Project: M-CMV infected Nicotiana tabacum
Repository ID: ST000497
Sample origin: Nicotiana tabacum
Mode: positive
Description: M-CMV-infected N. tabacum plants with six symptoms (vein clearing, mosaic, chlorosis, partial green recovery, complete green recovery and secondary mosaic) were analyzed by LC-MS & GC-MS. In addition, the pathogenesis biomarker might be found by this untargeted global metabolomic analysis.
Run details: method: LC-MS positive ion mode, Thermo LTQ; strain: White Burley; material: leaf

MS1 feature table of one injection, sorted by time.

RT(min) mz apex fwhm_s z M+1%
5.14 440.5 4.0e4 1 - -
5.14 253.3 3.8e4 2 - -
5.14 231.2 3.3e4 2 - -
5.14 847.4 3.3e4 4 - -
5.14 668.3 3.1e4 3 - -
5.14 796.4 1.9e4 3 - -
5.14 416.4 1.8e4 2 - -
5.14 940.5 1.8e4 4 - -
5.14 826.3 1.6e4 3 - -
5.14 685.5 1.4e4 7 - -
5.15 673.5 5.6e4 2 - -
5.15 217.1 5.6e4 2 - -
5.15 239.3 5.4e4 2 1 22
5.15 853.9 3.5e4 12 - -
5.15 904.8 3.4e4 2 1 52
5.15 665.3 2.8e4 3 - -
5.15 662.9 2.4e4 3 - -
5.15 965.6 2.4e4 3 - -
5.15 489.4 2.3e4 4 - -
5.15 883.0 1.8e4 4 - -
5.15 667.4 1.6e4 4 - -
5.15 336.5 1.4e4 3 - -
5.15 612.3 6.5e4 2 1 41
5.15 617.5 4.6e4 2 1 40
5.15 686.6 1.8e4 3 - -
5.15 372.4 1.5e4 14 - -
5.16 607.7 6.0e4 3 1 42
5.16 713.2 5.6e4 2 - -
5.16 257.2 3.3e4 3 - -
5.16 276.1 1.9e4 8 - -
5.16 172.2 1.9e4 2 - -
5.16 616.0 1.8e4 8 - -
5.16 537.2 1.4e4 5 - -
5.17 340.2 7.6e4 3 - -
5.17 701.4 5.4e4 2 - -
5.17 275.3 4.8e4 2 - -
5.17 954.9 2.5e4 2 - -
5.17 879.2 2.4e4 2 - -
5.17 766.1 2.1e4 6 - -
5.17 769.4 2.0e4 9 - -
